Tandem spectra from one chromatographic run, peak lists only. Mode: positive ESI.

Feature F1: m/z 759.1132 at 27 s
strong (>30%): 121.0645 622.0292
medium (5-30%): 138.0918 623.0312
weak (<5%): 122.0688 624.0306

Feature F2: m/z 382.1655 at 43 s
strong (>30%): 184.0280 202.0389 220.0491
medium (5-30%): 84.9599 156.0337 174.0435 185.0311 203.0418 283.0961
weak (<5%): 138.0230 192.0549 221.0537 255.1030 301.1092

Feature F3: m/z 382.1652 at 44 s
strong (>30%): 184.0285 202.0388 220.0494
medium (5-30%): 84.9589 138.0223 156.0336 174.0432 185.0334 283.0953
weak (<5%): 203.0398 255.1056 301.1057

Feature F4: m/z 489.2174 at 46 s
strong (>30%): 195.0766 223.0717
medium (5-30%): 132.0647 133.0717 196.0795 224.0759 232.1487 294.1485 295.1430 322.1362

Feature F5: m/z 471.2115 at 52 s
strong (>30%): 195.0777 223.0708
medium (5-30%): 68.0505 132.0658 161.0707 224.0737 232.1485 294.1422 323.1443

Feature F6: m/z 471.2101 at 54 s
strong (>30%): 195.0755 223.0713
medium (5-30%): 122.0596 132.0643 166.0510 196.0791 294.1440

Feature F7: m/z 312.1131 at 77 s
strong (>30%): 150.0777 265.0060
medium (5-30%): 105.0350 149.0613 151.0831 210.9712 228.9854 246.9966 283.0137

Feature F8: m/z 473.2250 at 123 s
strong (>30%): 195.0762 223.0718
medium (5-30%): 116.0707 149.0676 224.0736 225.0760 258.1408 294.1415 322.1359
weak (<5%): 167.0810

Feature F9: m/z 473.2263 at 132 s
strong (>30%): 195.0763 223.0711
medium (5-30%): 116.0713 224.0752 294.1437 322.1406
weak (<5%): 117.0736 122.0610 161.0708 166.0499 167.0791 196.0793 241.0828 323.1393

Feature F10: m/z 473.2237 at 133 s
strong (>30%): 195.0769 223.0717
medium (5-30%): 116.0708 196.0782 213.0884 224.0735 294.1454 322.1404
weak (<5%): 128.0708 161.0712 166.0486 167.0824 179.0816 232.1468

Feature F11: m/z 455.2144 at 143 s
strong (>30%): 195.0764 223.0720
medium (5-30%): 116.0715 132.0643 149.0688 196.0810 224.0742 232.1447 294.1475 322.1412
weak (<5%): 161.0710 166.0500 213.0903 276.1339

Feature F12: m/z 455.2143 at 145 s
strong (>30%): 195.0763 223.0707
medium (5-30%): 116.0716 157.0967 167.0810 196.0817 224.0757 294.1441 295.1458 322.1373
weak (<5%): 122.0595 136.0754 161.0724 276.1401

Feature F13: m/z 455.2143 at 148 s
strong (>30%): 195.0768 223.0718
medium (5-30%): 116.0703 196.0809 224.0762 294.1444 322.1401
weak (<5%): 122.0612 161.0716 166.0500 179.0811 213.0877 232.1448

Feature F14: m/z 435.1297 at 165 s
strong (>30%): 223.0744 239.0700 241.0857 269.0810 293.0807 297.0735
medium (5-30%): 107.0482 195.0768 265.0869 270.0828 307.0972 323.0913 335.0921 353.1012

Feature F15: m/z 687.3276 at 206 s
strong (>30%): 267.1182 293.0967
medium (5-30%): 104.0528 159.0591 189.0694 206.1172 231.1694 234.1118 261.1243 294.0992 392.1638 456.7242 457.2217 486.7451

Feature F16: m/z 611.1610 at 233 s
strong (>30%): 181.0497
medium (5-30%): 86.0973 129.1010 137.0595 179.0699 182.0543 219.0671 280.0815 343.1692 347.0121 348.0211 476.2550 548.1945 608.3140

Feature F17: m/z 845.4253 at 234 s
strong (>30%): 203.1018
medium (5-30%): 86.0953 173.0934 189.0868 204.1049 216.0993 224.1261 234.1238 311.1799 375.2006 457.2119 572.2812 581.2859 672.2986

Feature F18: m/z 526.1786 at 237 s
strong (>30%): 485.1494 503.1616
medium (5-30%): 86.0982 120.0812 369.1726 386.1815 387.1862 405.1925 423.2031 486.1615 487.1572 504.1634 505.1594 521.1759

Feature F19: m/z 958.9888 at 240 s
strong (>30%): 430.2286
medium (5-30%): 216.0990 228.1374 229.1176 246.1459 262.1183 295.1384 313.1499 333.1772 375.2019 413.2074 431.2354 543.3093 758.4051

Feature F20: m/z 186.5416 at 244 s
strong (>30%): 156.0151 165.0209 174.0262
medium (5-30%): 84.9598 119.0487 137.0224 147.0106 152.0620 153.0688 175.0307 181.0654 183.0318 185.0130
weak (<5%): 169.0657

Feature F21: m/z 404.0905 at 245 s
strong (>30%): 255.0651 311.0223 329.0333
medium (5-30%): 199.0753 256.0677 274.0387 275.0454 283.0430 293.0131 294.0173 312.0255 330.0391 331.0458
weak (<5%): 284.0500

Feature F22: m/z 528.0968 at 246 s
strong (>30%): 277.0478
medium (5-30%): 213.1575 248.0936 255.0614 278.0548
weak (<5%): 120.0849 147.1111 148.0036 169.0973 277.0061

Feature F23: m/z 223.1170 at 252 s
strong (>30%): 174.0916 188.1070 202.1231
medium (5-30%): 126.0252 127.0323 145.0896 170.0747 173.0835 175.0939 185.0981 187.0994 203.1276 205.0559 220.0792

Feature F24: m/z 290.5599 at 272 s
strong (>30%): 271.0601
medium (5-30%): 121.0128 137.0574 153.0161 215.0691 229.0504 252.2254 272.0625
weak (<5%): 84.9594 165.0208 171.0089 179.0061 181.0178 201.0590

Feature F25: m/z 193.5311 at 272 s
strong (>30%): 107.0503 135.0436 145.0233 150.0143 152.0624 155.0075 155.0518 168.0572 173.0196 179.0467 182.0231
medium (5-30%): 146.0024 154.0270 159.0198

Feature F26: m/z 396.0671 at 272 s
strong (>30%): 271.0586 309.0077 327.0193 345.0287 363.0393 364.0401
medium (5-30%): 149.0227 153.0199 179.0043 197.0121 272.0629 310.0128 328.0230 346.0331

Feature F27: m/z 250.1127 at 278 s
strong (>30%): 134.0461 182.0486
medium (5-30%): 152.0572 161.0813 165.0246 167.0245 176.1044 183.0507 189.1145 204.1384
weak (<5%): 109.0514 184.0448 194.0510 205.1388

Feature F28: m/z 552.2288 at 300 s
strong (>30%): 395.2257 413.2365 431.2480 493.1931 511.2029
medium (5-30%): 357.2767 396.2288 411.2173 414.2397 432.2556 494.1989 495.2044 512.2050 513.2064

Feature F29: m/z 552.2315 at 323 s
strong (>30%): 395.2263 413.2358 431.2476 493.1925 511.2043 529.2131
medium (5-30%): 396.2306 414.2408 432.2534 494.1974 512.2047 513.2050 530.2158 547.2268

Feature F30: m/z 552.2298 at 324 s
strong (>30%): 395.2255 413.2366 431.2476 493.1935 511.2027 529.2144
medium (5-30%): 357.2776 396.2307 414.2415 494.1989 512.2050 513.1995 530.2166 547.2220

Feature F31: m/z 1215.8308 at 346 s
strong (>30%): 823.5390 824.5424
medium (5-30%): 825.5444
weak (<5%): 826.5447 827.5350

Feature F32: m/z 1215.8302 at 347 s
strong (>30%): 821.5232 822.5280 823.5378 824.5437
medium (5-30%): 825.5411
weak (<5%): 435.2502 805.5323 819.5051 820.5122 826.5417 827.5352

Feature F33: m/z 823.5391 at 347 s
strong (>30%): 435.2507 821.5216 823.5376
medium (5-30%): 413.2670 429.2347 430.2406 431.2460 447.2380 449.2592 465.2533 624.3640 624.8705 625.3716 805.5239

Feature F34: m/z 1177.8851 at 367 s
strong (>30%): 357.2797 358.2827
medium (5-30%): 339.2689 375.2898 376.2931 785.5929 786.5965
weak (<5%): 340.2721 359.2859 393.2998 767.5821 768.5857 787.6000

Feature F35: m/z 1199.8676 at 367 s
strong (>30%): 415.2827
medium (5-30%): 416.2863 433.2931 807.5746 808.5782
weak (<5%): 417.2892 434.2966 809.5816

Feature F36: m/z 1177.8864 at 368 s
strong (>30%): 357.2796 358.2828
medium (5-30%): 339.2687 359.2858 375.2896 376.2931 785.5926 786.5959
weak (<5%): 340.2722 393.3003 767.5816 768.5859 787.5994

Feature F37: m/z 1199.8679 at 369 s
strong (>30%): 415.2824
medium (5-30%): 413.2667 416.2859 433.2929 807.5740 808.5775
weak (<5%): 414.2701 417.2895 434.2963 809.5815

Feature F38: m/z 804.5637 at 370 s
strong (>30%): 413.2664 415.2820
medium (5-30%): 357.2794 414.2697 416.2867 433.2937
weak (<5%): 358.2815 410.2585

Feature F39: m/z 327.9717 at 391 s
strong (>30%): 142.0050 291.9937 327.9722
medium (5-30%): 114.9935 144.0032 160.9779 261.0733 264.9852 266.9841 293.0049 293.9979
weak (<5%): 143.0058

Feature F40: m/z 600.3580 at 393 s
strong (>30%): 559.3293 577.3416 578.3452 595.3516
medium (5-30%): 560.3357 579.3475 596.3561
weak (<5%): 561.3398 580.3498 597.3564

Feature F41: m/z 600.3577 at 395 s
strong (>30%): 577.3406 578.3488 595.3495
medium (5-30%): 559.3259 560.3363 561.3317 579.3477 596.3546
weak (<5%): 498.3695 580.3458 581.3349 597.3583

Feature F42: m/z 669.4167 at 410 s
strong (>30%): 669.4181
weak (<5%): 622.0226

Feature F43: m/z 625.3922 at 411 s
strong (>30%): 622.0292
medium (5-30%): 477.9890 540.0052 623.0312 625.3929
weak (<5%): 393.9705 413.9781 455.9886 475.9937 541.0067 558.0192

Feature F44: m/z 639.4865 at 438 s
strong (>30%): 339.2212 357.2319 358.2390 375.2429 639.4838
medium (5-30%): 321.2087 322.2149 340.2261 359.2354
weak (<5%): 241.9957

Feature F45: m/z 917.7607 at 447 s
strong (>30%): 423.3596 441.3745
medium (5-30%): 177.1648 193.1555 195.1787 203.1814 207.1713 221.1892 229.1924 247.2097 411.3715 424.3702 442.3743 481.3748

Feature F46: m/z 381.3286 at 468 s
strong (>30%): 381.3299
medium (5-30%): 111.0364 113.0191 127.0304 129.0457 145.0423 147.0399 213.1602 303.1866 363.3189

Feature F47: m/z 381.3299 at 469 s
strong (>30%): 381.3307
medium (5-30%): 111.0361 129.0462 130.0497 145.0420 363.3178 365.2972
weak (<5%): 140.0669 347.2855 364.3183

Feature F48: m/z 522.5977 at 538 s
strong (>30%): 522.6008
weak (<5%): 264.9865

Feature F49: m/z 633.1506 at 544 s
strong (>30%): 633.1498
medium (5-30%): 357.0668
weak (<5%): 223.0631 224.0629 225.0632 268.9965 285.0139 287.0100 299.0654 301.0548 311.2962 355.0680 356.0692 358.0729

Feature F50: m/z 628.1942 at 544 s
strong (>30%): 223.0629 285.0098 299.0630 355.0697 356.0694
medium (5-30%): 224.0651 225.0491 267.0000 281.0528 297.0834 341.0195 357.0696 359.0282 371.1022

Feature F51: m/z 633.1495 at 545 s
strong (>30%): 633.1493
weak (<5%): 223.0625 225.0511 281.0526 283.2636 285.0106 300.0664 301.0571 309.2775 355.0700 356.0720 357.0689 358.0684 359.0634

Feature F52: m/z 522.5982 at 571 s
strong (>30%): 522.5984

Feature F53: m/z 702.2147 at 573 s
strong (>30%): 223.0638 285.0101 299.0617 355.0700 356.0718 359.0303 371.1013
medium (5-30%): 225.0434 266.9981 281.0525 341.0166 357.0647 360.0275 429.0877

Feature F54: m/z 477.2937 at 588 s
strong (>30%): 253.0426 309.1057 365.1681
medium (5-30%): 147.1192 254.0477 310.1136 327.1185 363.1684 366.1760 461.2601 462.2647
weak (<5%): 171.0150 251.0468 271.0563

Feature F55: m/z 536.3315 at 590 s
strong (>30%): 282.2812 365.1648
medium (5-30%): 253.0422 281.2943 283.2835 299.3080 300.3141 309.1024 318.7895 363.7879 379.7875 381.8013 453.7822 499.2744

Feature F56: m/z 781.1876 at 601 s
strong (>30%): 781.1870
medium (5-30%): 355.0692 356.0712 357.0691
weak (<5%): 223.0644 225.0434 281.0540 299.0608 300.0627 301.0629 358.0696 359.0291 361.0318 373.0972

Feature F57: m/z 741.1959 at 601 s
strong (>30%): 149.0450 281.0503 299.0612 359.0287
medium (5-30%): 147.0657 167.0561 225.0430 239.0947 282.0529 300.0614 301.0596 341.0197 355.0694 415.0367

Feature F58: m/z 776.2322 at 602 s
strong (>30%): 299.0621 355.0698 356.0703 371.0998
medium (5-30%): 223.0646 281.0526 285.0121 297.0853 341.0174 357.0662 359.0299 372.1001 429.0859 430.0866

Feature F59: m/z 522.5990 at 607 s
strong (>30%): 522.5984
medium (5-30%): 190.9015

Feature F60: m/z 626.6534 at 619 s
strong (>30%): 623.0304 624.0305
medium (5-30%): 341.0237 355.0703 414.9647 456.9879 477.9998 541.0109 542.0203 559.0076 622.0224 622.9717 623.5254 625.0358

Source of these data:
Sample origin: Acinonyx jubatus
Acquired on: maXis
Study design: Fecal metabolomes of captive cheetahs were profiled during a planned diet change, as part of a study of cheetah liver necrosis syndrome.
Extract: 50% methanol
Treatment: beef-only diet
Method: C18 UHPLC, maXis Q-TOF, positive mode
Material: feces
Data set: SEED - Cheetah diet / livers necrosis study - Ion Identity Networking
